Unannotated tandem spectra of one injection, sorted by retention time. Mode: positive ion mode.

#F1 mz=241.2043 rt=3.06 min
241.2040 (100), 123.1122 (16), 140.1428 (9), 207.1365 (4), 200.1604 (4), 180.0740 (4), 232.0666 (3), 124.0933 (3), 187.1456 (3), 232.9294 (3), 154.1168 (3), 87.0384 (3), 222.0776 (3), 195.1101 (3)

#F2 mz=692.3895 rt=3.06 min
692.3897 (100), 133.0827 (24), 689.9043 (17), 365.1960 (17), 690.3934 (16), 377.1957 (15), 351.2135 (12), 381.1828 (12), 379.2085 (12), 317.1857 (12), 89.0560 (11), 365.1331 (11), 689.3778 (10), 205.0905 (10)

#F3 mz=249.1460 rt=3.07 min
249.1456 (100), 123.1154 (6), 232.1326 (3), 173.0607 (3), 240.1282 (3), 115.0447 (2), 233.1503 (2), 85.0619 (2), 173.0430 (2), 159.0630 (2), 187.1067 (2), 83.0785 (2), 219.0711 (2), 191.1067 (2)

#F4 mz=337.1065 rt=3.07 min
337.1042 (100), 335.1834 (17), 141.0872 (2), 319.1899 (1), 137.0939 (1), 217.1203 (1), 301.1455 (1), 248.1340 (1), 209.1131 (1), 178.1476 (1), 184.0928 (1), 233.1156 (1), 225.1012 (1), 276.9435 (1)

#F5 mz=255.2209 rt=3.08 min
255.2185 (100), 169.0821 (28), 123.1170 (15), 81.0643 (10), 209.0997 (8), 139.0749 (7), 219.1111 (7), 178.0904 (6), 238.2255 (6), 192.0841 (6), 151.0661 (5), 212.0882 (5), 212.2026 (5), 143.0090 (5)

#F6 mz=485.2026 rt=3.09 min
485.2063 (100), 483.2668 (22), 483.2239 (14), 233.0765 (11), 317.0899 (9), 275.1134 (7), 277.1405 (7), 482.2461 (5), 109.0613 (5), 261.1038 (5), 327.1215 (5), 483.3202 (5), 133.0834 (5), 258.1411 (4)

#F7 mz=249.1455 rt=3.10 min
249.1450 (100), 219.1349 (3), 151.1139 (3), 109.0652 (2), 120.0919 (2), 189.0595 (2), 122.0264 (2), 123.1142 (2), 141.0641 (2), 149.0915 (2), 227.1010 (2), 233.1614 (2), 177.0134 (2), 105.0271 (2)

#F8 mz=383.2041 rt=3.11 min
381.2208 (100), 383.2039 (99), 381.1899 (67), 123.0401 (44), 167.0645 (34), 167.1003 (23), 211.0858 (17), 247.1754 (17), 223.0913 (16), 251.1220 (16), 181.0962 (14), 213.0878 (13), 323.1494 (13), 331.1830 (13)

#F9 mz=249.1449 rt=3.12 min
249.1449 (100), 151.1139 (4), 236.1128 (4), 95.0813 (4), 233.1338 (3), 99.0724 (3), 173.1189 (3), 107.0826 (3), 202.9911 (3), 163.0690 (3), 119.0603 (2), 84.0821 (2), 151.0465 (2), 169.0626 (2)

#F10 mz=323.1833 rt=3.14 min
323.1810 (100), 249.1462 (21), 321.1654 (16), 305.1380 (5), 307.1312 (4), 308.2212 (4), 321.1344 (4), 289.1904 (3), 167.1145 (3), 196.0953 (3), 238.1308 (3), 218.0665 (3), 195.0965 (3), 197.0991 (3)

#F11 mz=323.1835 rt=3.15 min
323.1822 (100), 249.1439 (12), 321.1700 (10), 265.0841 (6), 291.1552 (6), 321.2095 (5), 240.1601 (5), 121.0985 (5), 299.0524 (5), 207.1420 (5), 307.1203 (5), 266.0928 (4), 283.0693 (4), 119.0821 (4)

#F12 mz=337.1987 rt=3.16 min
337.1986 (100), 335.1811 (18), 335.1369 (4), 223.0954 (1), 321.2046 (1), 321.1700 (1), 141.0877 (1), 167.0420 (1), 303.2050 (1), 188.1316 (1), 275.1608 (1), 125.0915 (1), 301.1475 (1), 177.1237 (1)

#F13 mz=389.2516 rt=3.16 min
389.2514 (100), 233.0762 (10), 181.0472 (8), 209.1181 (8), 387.1546 (7), 181.1197 (6), 171.0976 (6), 209.1528 (6), 311.1153 (5), 311.0718 (5), 334.2334 (5), 355.2451 (5), 155.0996 (4), 375.2645 (4)

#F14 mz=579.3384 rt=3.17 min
577.3286 (100), 338.1092 (62), 267.1552 (48), 265.1382 (45), 366.1402 (36), 576.3295 (33), 365.1373 (31), 133.0827 (31), 291.1142 (29), 177.1085 (29), 339.1841 (29), 243.1425 (27), 577.2108 (27), 337.1054 (26)

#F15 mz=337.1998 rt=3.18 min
337.1985 (100), 335.1829 (13), 319.1458 (2), 183.0654 (2), 109.0589 (1), 151.0696 (1), 163.0511 (1), 283.1385 (1), 237.0431 (1), 125.0551 (1), 267.0517 (1), 177.0163 (1), 236.0019 (1), 173.1324 (1)

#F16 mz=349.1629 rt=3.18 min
349.1647 (100), 347.1771 (22), 333.1979 (11), 333.1719 (10), 220.9916 (8), 339.0966 (8), 259.0701 (8), 311.2372 (8), 207.1001 (7), 235.0932 (7), 169.1235 (6), 240.0436 (6), 237.0840 (6), 260.2155 (6)

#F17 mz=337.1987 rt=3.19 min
337.1992 (100), 335.1852 (17), 335.1475 (5), 237.1053 (2), 319.1986 (2), 249.1469 (2), 233.2304 (2), 304.2531 (2), 322.1985 (2), 181.0802 (2), 210.1151 (2), 219.0957 (2), 233.1579 (1), 245.1281 (1)

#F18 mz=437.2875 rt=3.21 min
437.2856 (100), 435.2369 (71), 435.2686 (45), 223.0925 (6), 421.2610 (5), 193.1223 (5), 377.2322 (5), 399.2155 (5), 417.2327 (5), 263.1357 (5), 159.1143 (4), 227.1315 (4), 418.2652 (4), 393.2270 (4)

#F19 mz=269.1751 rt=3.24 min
269.1746 (100), 149.1297 (17), 135.0802 (15), 145.1007 (14), 140.1093 (14), 135.1154 (13), 93.0663 (12), 251.1689 (11), 90.9442 (11), 191.1052 (11), 150.1352 (10), 84.0806 (10), 192.0624 (10), 267.1659 (10)

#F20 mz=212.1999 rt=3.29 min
212.1996 (100), 149.0573 (24), 135.1136 (23), 175.1454 (14), 99.0398 (9), 193.1590 (6), 119.0837 (6), 133.0969 (5), 155.1406 (4), 136.1180 (4), 153.1255 (4), 201.0903 (3), 93.0648 (3), 150.0613 (3)

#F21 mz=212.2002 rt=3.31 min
212.1995 (100), 149.0573 (68), 135.1145 (54), 175.1470 (39), 193.1572 (24), 141.0903 (20), 99.0399 (16), 133.0992 (16), 105.0277 (13), 125.0912 (10), 119.0820 (9), 123.1096 (7), 95.0821 (6), 136.1160 (6)

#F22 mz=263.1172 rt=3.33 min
261.1106 (100), 263.1173 (22), 85.0603 (4), 247.1678 (4), 221.1546 (4), 112.0432 (3), 139.0331 (3), 239.0002 (3), 97.0221 (3), 241.0874 (3), 137.1349 (3), 203.0380 (3), 240.1191 (3), 229.1241 (2)

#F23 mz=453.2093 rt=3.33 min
451.2664 (100), 453.2079 (55), 335.1817 (47), 393.2290 (18), 377.1905 (10), 225.1086 (6), 251.1312 (5), 205.1236 (5), 293.1323 (5), 349.1963 (5), 295.1550 (5), 127.0763 (5), 223.1304 (5), 239.1057 (4)

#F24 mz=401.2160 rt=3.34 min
213.1125 (100), 227.1232 (93), 399.3038 (89), 125.0923 (87), 275.0557 (83), 175.0895 (80), 83.0782 (73), 383.2333 (72), 95.0818 (70), 293.2094 (66), 171.1016 (65), 181.0847 (65), 399.3361 (65), 339.3046 (59)

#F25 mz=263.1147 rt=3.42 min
261.1097 (100), 263.1160 (28), 139.0698 (2), 105.0296 (1)

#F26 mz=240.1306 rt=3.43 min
163.0733 (100), 105.0296 (20), 117.0873 (12), 164.0763 (8), 123.0409 (3), 99.0756 (1)

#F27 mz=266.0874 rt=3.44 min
253.0125 (100), 105.0308 (63), 163.0760 (44), 221.1547 (34), 171.0392 (34), 266.0888 (31), 99.0399 (31), 127.1120 (31), 209.0262 (26), 167.1103 (24), 263.0748 (24), 211.9754 (23), 161.1302 (21), 247.1716 (21)

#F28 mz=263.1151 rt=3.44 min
261.1090 (100), 263.1159 (28), 159.0499 (1), 211.1613 (1), 253.0222 (1)

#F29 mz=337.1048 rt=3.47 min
337.1046 (100), 335.2206 (11), 335.1798 (4), 235.1280 (2), 317.2054 (2), 109.0988 (2), 212.0696 (2), 169.0800 (2), 317.1653 (1), 321.1839 (1), 143.0863 (1), 209.1460 (1), 319.2148 (1), 143.1088 (1)

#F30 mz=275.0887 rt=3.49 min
275.0887 (100), 185.0812 (10), 259.0974 (9), 157.0816 (8), 215.1941 (8), 237.0667 (7), 209.0396 (6), 264.1078 (6), 163.0776 (6), 105.0675 (6), 108.9766 (6), 217.1172 (6), 110.1015 (5), 211.1237 (5)

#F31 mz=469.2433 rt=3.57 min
469.2445 (100), 467.2598 (34), 467.2246 (32), 467.2941 (19), 261.1203 (12), 466.2867 (9), 451.2671 (8), 179.1060 (8), 259.0950 (7), 449.3004 (7), 354.1635 (6), 185.1146 (6), 395.2101 (6), 225.1139 (5)

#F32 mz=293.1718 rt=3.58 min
293.1728 (100), 123.0374 (87), 183.0979 (53), 235.1313 (25), 111.0785 (22), 177.0904 (13), 124.0441 (11), 149.1315 (10), 175.1116 (10), 287.1162 (10), 277.1809 (10), 109.0599 (9), 277.2188 (9), 93.0647 (8)

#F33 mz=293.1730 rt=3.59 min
293.1718 (100), 123.0373 (39), 235.1281 (26), 183.0989 (26), 291.1940 (15), 236.1314 (15), 291.1723 (14), 155.1057 (12), 275.1942 (12), 151.0693 (12), 127.1108 (10), 177.0853 (10), 93.0665 (10), 99.0402 (9)

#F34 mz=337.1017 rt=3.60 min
337.1041 (100), 335.1863 (12), 235.1669 (2), 221.1148 (2), 270.8577 (2), 95.0826 (1), 335.2985 (1), 194.1893 (1), 164.1048 (1), 181.1189 (1), 187.1009 (1), 233.1206 (1), 242.0777 (1), 290.1697 (1)

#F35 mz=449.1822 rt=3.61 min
449.1800 (100), 447.2348 (21), 429.2528 (20), 411.2366 (12), 241.1391 (12), 227.1258 (9), 447.2786 (9), 245.1375 (8), 133.0598 (8), 351.2159 (7), 259.1570 (5), 191.1042 (5), 391.2238 (4), 189.1108 (4)

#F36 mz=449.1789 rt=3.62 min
449.1794 (100), 447.2354 (9), 447.2702 (8), 241.1450 (4), 429.2601 (4), 333.0939 (4), 351.2143 (3), 245.1366 (3), 227.1279 (3), 290.1642 (3), 259.1503 (3), 411.2365 (2), 193.1182 (2), 233.0776 (2)

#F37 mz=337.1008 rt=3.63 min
337.1056 (100), 335.1833 (9), 335.2216 (4), 193.0835 (1), 300.1985 (1), 149.0935 (1), 321.1736 (1), 225.1126 (1), 239.1110 (1), 205.1176 (1), 149.0184 (1), 157.0985 (1), 161.0965 (1), 212.0928 (1)

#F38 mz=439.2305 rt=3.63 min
439.2310 (100), 437.2539 (21), 437.2811 (17), 294.1171 (11), 247.1312 (10), 312.1269 (10), 155.1041 (8), 230.1539 (8), 437.1963 (7), 436.2696 (7), 251.1254 (6), 403.2568 (6), 295.1436 (6), 195.1013 (5)

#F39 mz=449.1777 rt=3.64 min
449.1771 (100), 447.2346 (27), 447.2754 (24), 149.0551 (9), 245.1386 (6), 229.0664 (5), 351.2172 (5), 89.0546 (4), 333.0959 (4), 149.0196 (4), 207.1050 (4), 351.1869 (4), 183.1046 (4), 237.0739 (4)

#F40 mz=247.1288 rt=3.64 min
247.1312 (100), 107.0834 (13), 195.0831 (10), 210.1071 (9), 196.0726 (9), 236.1139 (9), 217.1170 (8), 151.0515 (8), 211.1364 (7), 234.1020 (7), 99.0485 (7), 206.1081 (7), 135.0803 (7), 231.1410 (6)

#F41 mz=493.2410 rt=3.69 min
493.2409 (100), 491.2793 (32), 249.1093 (10), 267.1577 (9), 457.2610 (8), 165.0919 (7), 319.1211 (6), 461.2087 (6), 155.1027 (6), 263.0937 (6), 159.1149 (5), 133.0959 (5), 159.0794 (5), 209.1185 (5)

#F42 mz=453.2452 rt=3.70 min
453.2443 (100), 451.2693 (74), 281.1705 (8), 159.0773 (8), 133.0983 (8), 85.0612 (7), 195.0894 (7), 227.1265 (7), 165.0681 (7), 450.3160 (7), 209.1153 (7), 221.1514 (7), 147.1147 (6), 289.1292 (6)

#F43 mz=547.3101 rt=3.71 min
545.3401 (100), 337.1035 (80), 529.3034 (54), 511.2894 (52), 401.2113 (49), 387.2389 (45), 245.1347 (35), 373.2282 (35), 261.1113 (34), 335.1825 (34), 387.2049 (31), 369.2277 (30), 415.2292 (30), 227.1214 (23)

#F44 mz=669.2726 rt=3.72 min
669.2692 (100), 667.3558 (22), 609.2412 (19), 549.2286 (13), 227.1366 (13), 610.2510 (12), 667.2951 (11), 368.2134 (10), 337.1041 (10), 489.1964 (9), 353.0914 (9), 666.3334 (8), 125.0933 (7), 365.1951 (6)

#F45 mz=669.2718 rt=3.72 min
669.2722 (100), 337.1042 (29), 353.1006 (18), 609.2481 (14), 667.3662 (11), 610.2482 (7), 549.2305 (6), 227.1441 (5), 550.2357 (4), 666.3558 (4), 611.2645 (4), 354.0948 (3), 338.1046 (3), 666.4399 (2)

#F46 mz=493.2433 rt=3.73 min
493.2408 (100), 491.2585 (23), 491.3004 (12), 133.0978 (6), 491.2108 (4), 289.1461 (4), 477.3274 (4), 137.0921 (4), 337.1067 (3), 490.2899 (3), 491.3557 (3), 147.1177 (3), 319.1482 (3), 433.2144 (3)

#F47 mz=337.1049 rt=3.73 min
337.1045 (100), 335.2139 (7), 335.1824 (6), 224.1252 (2), 195.1364 (2), 301.0917 (1), 183.1041 (1), 193.0825 (1), 237.1074 (1), 317.2114 (1), 209.1622 (1), 195.0965 (1), 222.1556 (1), 153.0531 (1)

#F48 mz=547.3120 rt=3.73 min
337.1037 (100), 545.3422 (83), 545.2992 (29), 529.3049 (29), 227.1268 (27), 245.1414 (23), 545.2686 (20), 261.1065 (19), 341.1938 (18), 387.2321 (17), 338.1079 (16), 531.2551 (14), 415.2405 (14), 359.2061 (13)

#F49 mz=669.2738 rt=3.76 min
669.2707 (100), 609.2543 (22), 549.2278 (11), 353.1000 (10), 667.3363 (9), 489.2160 (9), 666.3684 (6), 337.1067 (4), 351.2112 (4), 369.1693 (4), 550.2360 (4), 610.2628 (4), 169.0976 (3), 227.1408 (3)

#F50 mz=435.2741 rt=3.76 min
435.2701 (100), 433.2543 (30), 245.1383 (10), 415.2312 (8), 227.1280 (7), 125.0938 (6), 399.2454 (4), 335.1788 (4), 189.1102 (4), 416.2448 (3), 217.0795 (3), 125.0575 (3), 139.1150 (3), 417.2600 (3)

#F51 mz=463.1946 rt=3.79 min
463.1936 (100), 461.2556 (13), 347.1148 (5), 460.2584 (3), 460.3234 (3), 233.0806 (3), 215.1446 (2), 209.0806 (2), 447.2602 (2), 309.1514 (2), 127.1098 (2), 211.1014 (2), 251.1235 (2), 334.1176 (2)

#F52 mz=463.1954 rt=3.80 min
463.1953 (100), 461.2495 (12), 461.2870 (12), 460.3228 (5), 460.2784 (5), 243.0861 (4), 347.1131 (3), 280.2703 (3), 123.0375 (3), 183.1034 (3), 262.2547 (3), 205.1645 (3), 269.1461 (3), 375.2348 (3)

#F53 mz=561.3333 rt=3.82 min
543.3154 (100), 561.3382 (92), 227.1276 (77), 373.2233 (62), 401.2190 (58), 387.2372 (50), 525.3054 (49), 355.2126 (46), 544.3199 (36), 213.1110 (34), 245.1371 (31), 369.2321 (31), 415.2331 (29), 559.3268 (25)

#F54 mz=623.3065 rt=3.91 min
623.3037 (100), 540.0057 (32), 621.4169 (19), 558.0157 (15), 477.9900 (12), 337.1050 (7), 621.3187 (7), 455.9866 (7), 621.3623 (6), 393.9731 (6), 415.9773 (6), 413.9794 (6), 351.9646 (6), 475.9941 (6)

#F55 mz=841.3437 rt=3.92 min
841.3460 (100), 781.3311 (13), 783.3185 (5), 721.3009 (4), 782.3276 (4), 601.2670 (2), 839.4625 (2), 227.1304 (2), 339.1961 (2), 481.2211 (2), 661.2830 (2), 839.5046 (2), 722.3090 (2), 280.1761 (2)

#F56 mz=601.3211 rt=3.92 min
598.3286 (100), 599.3294 (25), 227.1267 (12), 413.2133 (11), 583.3085 (10), 365.1347 (7), 410.2221 (7), 414.2206 (7), 397.2193 (6), 597.3250 (6), 584.3230 (5), 261.1075 (5), 409.2209 (4), 415.2316 (4)

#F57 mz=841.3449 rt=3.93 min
841.3473 (100), 781.3281 (20), 782.3303 (8), 721.3087 (6), 839.4354 (4), 783.3434 (3), 661.2857 (3), 340.2012 (3), 839.4770 (2), 147.0796 (2), 339.1948 (2), 723.3126 (2), 837.4239 (2), 838.4558 (2)

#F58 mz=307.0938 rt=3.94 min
307.0935 (100), 305.1610 (13), 245.0708 (12), 263.0806 (10), 97.1016 (5), 227.0555 (4), 163.0680 (4), 125.0927 (3), 290.2131 (3), 261.1064 (3), 291.1957 (3), 291.2228 (3), 184.0900 (3), 171.1066 (3)

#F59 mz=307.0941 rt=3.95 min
307.0944 (100), 227.0574 (25), 245.0679 (17), 305.1595 (15), 109.0580 (12), 291.1955 (12), 217.0596 (11), 123.0422 (10), 300.1632 (9), 95.0494 (9), 148.0819 (9), 226.1017 (9), 230.1080 (8), 235.0295 (8)

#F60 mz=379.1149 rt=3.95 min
379.1161 (100), 377.2327 (28), 247.1326 (10), 191.1084 (8), 207.1384 (8), 377.1691 (8), 195.1066 (7), 244.1371 (7), 321.1942 (6), 331.7142 (6), 230.1215 (6), 107.0745 (6), 173.1035 (6), 279.1261 (6)

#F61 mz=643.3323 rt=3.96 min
641.2853 (100), 640.3395 (40), 401.2180 (25), 453.1859 (23), 383.2042 (20), 333.2018 (18), 227.1278 (18), 607.3143 (16), 335.2200 (15), 455.2225 (15), 625.3221 (15), 213.1098 (11), 403.2034 (10), 472.2567 (10)

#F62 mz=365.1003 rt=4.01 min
180.9877 (100), 363.1732 (31), 363.2093 (30), 237.0499 (30), 255.0609 (29), 198.9968 (23), 363.2474 (22), 162.9739 (20), 310.1877 (16), 243.1078 (15), 163.0411 (12), 153.0891 (12), 235.0997 (11), 183.1407 (11)

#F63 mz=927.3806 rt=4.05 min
927.3819 (100), 867.3635 (16), 868.3563 (6), 747.3245 (5), 807.3471 (4), 371.3322 (4), 923.4715 (3), 268.2653 (2), 365.2165 (2), 925.5085 (2), 923.5600 (2), 497.2930 (2), 179.0835 (2), 869.3466 (2)

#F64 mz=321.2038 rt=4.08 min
321.2062 (100), 301.2168 (11), 139.1107 (11), 319.1865 (10), 171.1223 (10), 221.1154 (10), 187.0833 (9), 243.1165 (9), 215.0455 (9), 167.1400 (8), 308.1337 (8), 284.1283 (7), 280.2032 (7), 169.0873 (7)

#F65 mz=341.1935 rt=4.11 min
341.1925 (100), 163.0733 (26), 339.2535 (15), 240.2320 (13), 325.2055 (8), 125.0947 (7), 339.1719 (7), 339.1940 (7), 323.2190 (7), 269.1420 (6), 277.2196 (6), 224.2429 (5), 339.1179 (5), 265.2179 (5)

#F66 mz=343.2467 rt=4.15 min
163.0725 (100), 105.0302 (48), 149.0585 (24), 283.0222 (21), 343.2458 (17), 161.1291 (14), 240.2287 (13), 284.0305 (12), 241.2301 (11), 153.0841 (10), 239.9975 (8), 341.1348 (7), 164.0764 (7), 249.2272 (7)

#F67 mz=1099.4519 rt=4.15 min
1099.4531 (100), 1039.4294 (10), 1040.4391 (3), 919.3940 (3), 1096.5195 (2), 1060.1320 (2), 1041.4598 (2), 679.3365 (2), 860.3671 (2), 979.4177 (2), 658.3177 (2), 533.2708 (1), 152.1126 (1), 167.0840 (1)

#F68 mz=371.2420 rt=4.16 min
149.0574 (100), 268.2645 (57), 371.2435 (37), 269.2663 (11), 125.0917 (7), 189.1120 (6), 353.2895 (5), 99.0711 (5), 227.1284 (5), 163.0812 (5), 171.0984 (5), 282.0780 (5), 369.2324 (5), 97.0933 (4)

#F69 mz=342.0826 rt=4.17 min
149.0578 (100), 105.0291 (76), 283.0259 (72), 285.0257 (19), 265.0141 (19), 238.9993 (16), 163.0732 (13), 342.0819 (13), 284.0269 (13), 281.0303 (10), 150.0604 (9), 106.0318 (8), 212.9840 (8), 267.0159 (6)

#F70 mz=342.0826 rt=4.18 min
149.0570 (100), 105.0296 (93), 283.0252 (75), 265.0130 (16), 285.0265 (15), 342.0829 (14), 238.9997 (13), 340.1117 (11), 284.0280 (10), 163.0742 (9), 220.9876 (8), 182.9732 (7), 281.0372 (7), 267.0159 (6)

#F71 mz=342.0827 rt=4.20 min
283.0256 (100), 105.0296 (96), 149.0577 (92), 163.0731 (37), 238.9999 (27), 285.0242 (26), 342.0830 (15), 340.1157 (12), 265.0120 (11), 182.9719 (10), 284.0312 (9), 267.0165 (9), 281.0305 (7), 240.2283 (7)

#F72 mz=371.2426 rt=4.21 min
371.2442 (100), 127.1088 (24), 149.0564 (19), 125.0938 (19), 189.1101 (16), 268.2633 (12), 171.0999 (12), 227.1272 (9), 83.0828 (5), 351.2571 (5), 263.0808 (4), 283.0319 (4), 165.1317 (3), 125.0781 (3)

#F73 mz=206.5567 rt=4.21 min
105.0288 (100), 195.0483 (12), 95.0443 (10), 194.1335 (10), 197.0165 (9), 81.0276 (8), 198.0176 (8), 184.0721 (7), 202.9747 (7), 173.0554 (7), 149.1198 (6), 204.0115 (6), 100.9249 (6), 136.9713 (6)

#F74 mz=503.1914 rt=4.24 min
149.0567 (100), 193.0840 (28), 293.0992 (13), 150.0600 (13), 337.1317 (11), 501.3196 (11), 105.0300 (10), 501.2781 (6), 194.0890 (4), 294.1038 (3), 151.0619 (3), 233.0779 (3), 135.1148 (2), 201.1700 (2)

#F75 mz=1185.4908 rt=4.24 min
1185.4912 (100), 1125.4753 (5), 1065.4546 (5), 1126.4578 (3), 1066.4355 (2), 1005.4548 (2), 1006.4303 (1), 1127.4966 (1), 945.4042 (1), 665.3268 (1), 1128.4653 (1), 1181.5364 (1), 832.5057 (1), 946.4136 (1)

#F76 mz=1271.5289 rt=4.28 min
1271.5284 (100), 1211.5065 (7), 1212.5184 (5), 1091.4780 (3), 1151.4769 (2), 1213.4982 (2), 1152.4930 (2), 1267.5834 (2), 1031.4709 (1), 1254.6577 (1), 1032.4425 (1), 771.3718 (1), 469.2692 (1), 971.4459 (1)

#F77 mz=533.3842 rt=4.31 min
533.3768 (100), 531.3652 (49), 530.3508 (8), 337.1021 (5), 251.1218 (5), 517.3195 (4), 307.1843 (3), 309.2099 (3), 179.1391 (2), 531.2267 (2), 268.1565 (2), 363.1978 (2), 249.1389 (2), 416.1974 (2)

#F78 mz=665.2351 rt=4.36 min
351.1209 (100), 337.1040 (83), 352.1236 (34), 338.1111 (15), 391.2406 (7), 663.4365 (6), 663.3610 (5), 662.4010 (4), 333.1996 (4), 337.2410 (3), 353.1260 (3), 245.1377 (3), 334.2053 (3), 392.2541 (3)

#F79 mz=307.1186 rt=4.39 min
291.1951 (100), 165.0935 (41), 179.1039 (37), 305.1591 (25), 305.1295 (13), 294.0199 (11), 146.0762 (11), 193.1243 (11), 137.1026 (10), 125.0943 (10), 149.0611 (10), 263.2034 (10), 145.1098 (9), 124.0755 (9)

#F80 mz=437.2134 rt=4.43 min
437.2138 (100), 435.2737 (46), 435.2113 (18), 419.3300 (14), 237.1301 (10), 375.2935 (10), 299.2341 (9), 406.1850 (9), 378.2153 (9), 434.3669 (9), 225.1530 (9), 296.2314 (9), 125.0928 (8), 206.9913 (8)

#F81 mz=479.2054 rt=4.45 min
479.2061 (100), 477.2846 (15), 476.3061 (9), 233.0731 (4), 135.1102 (4), 461.3308 (3), 235.1297 (3), 387.1617 (3), 441.3372 (3), 291.1967 (3), 425.3394 (3), 245.1295 (3), 165.0926 (2), 462.9403 (2)

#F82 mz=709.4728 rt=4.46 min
709.4691 (100), 707.4293 (26), 365.1321 (18), 337.1010 (13), 707.3712 (11), 706.4449 (10), 393.2625 (9), 391.2564 (8), 682.3983 (6), 397.2159 (6), 548.3735 (6), 676.4025 (6), 421.2183 (6), 229.1402 (6)

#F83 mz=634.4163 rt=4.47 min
365.1358 (100), 454.3515 (59), 366.1413 (19), 455.3582 (17), 632.3816 (12), 142.0817 (10), 154.0852 (10), 472.3624 (10), 631.3554 (9), 436.3401 (8), 631.4191 (7), 293.2098 (6), 437.3389 (6), 473.3678 (6)

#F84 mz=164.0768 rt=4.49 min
105.0291 (100), 164.0765 (35), 106.0324 (12)

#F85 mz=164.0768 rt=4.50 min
105.0305 (100), 164.0754 (31), 106.0320 (14), 91.0498 (2)

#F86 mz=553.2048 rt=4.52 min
553.2047 (100), 149.0574 (29), 551.3225 (11), 193.0853 (7), 550.3522 (5), 89.0531 (4), 293.2130 (4), 333.0957 (4), 550.3171 (3), 245.1398 (3), 166.0900 (3), 341.1027 (3), 150.0601 (3), 239.1257 (2)

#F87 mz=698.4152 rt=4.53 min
698.4090 (100), 696.7544 (28), 696.4252 (20), 399.1793 (16), 133.0843 (9), 166.0883 (8), 695.4351 (8), 254.1435 (6), 691.0879 (5), 696.0701 (5), 188.1032 (5), 289.1917 (5), 291.2284 (5), 89.0525 (5)

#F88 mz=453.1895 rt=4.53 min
453.1884 (100), 451.3064 (8), 451.2452 (8), 145.0494 (7), 427.1293 (3), 151.1131 (3), 417.2993 (3), 381.2950 (3), 183.1375 (3), 219.1371 (3), 331.1515 (3), 371.2527 (3), 451.0102 (3), 163.0626 (3)

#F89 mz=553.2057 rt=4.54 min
553.2043 (100), 388.3082 (11), 551.3181 (10), 551.6542 (7), 333.0943 (6), 431.1685 (4), 106.0462 (3), 177.1109 (3), 133.0844 (3), 255.2328 (3), 389.3071 (2), 227.1346 (2), 89.0540 (2), 537.3344 (2)

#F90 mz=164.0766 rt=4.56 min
105.0295 (100), 164.0771 (32), 106.0328 (11), 91.0497 (1)

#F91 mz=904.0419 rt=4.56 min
904.0403 (100), 901.5627 (15), 901.0589 (15), 902.0609 (9), 133.0828 (3), 177.1100 (3), 900.5316 (2), 291.2293 (2), 89.0560 (2), 175.0939 (2), 254.1411 (1), 247.2038 (1), 451.2343 (1), 727.4357 (1)

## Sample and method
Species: Homo sapiens
MS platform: maXis
Material: skin
Clinical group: healthy
Data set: DrugMetabolism
Tags: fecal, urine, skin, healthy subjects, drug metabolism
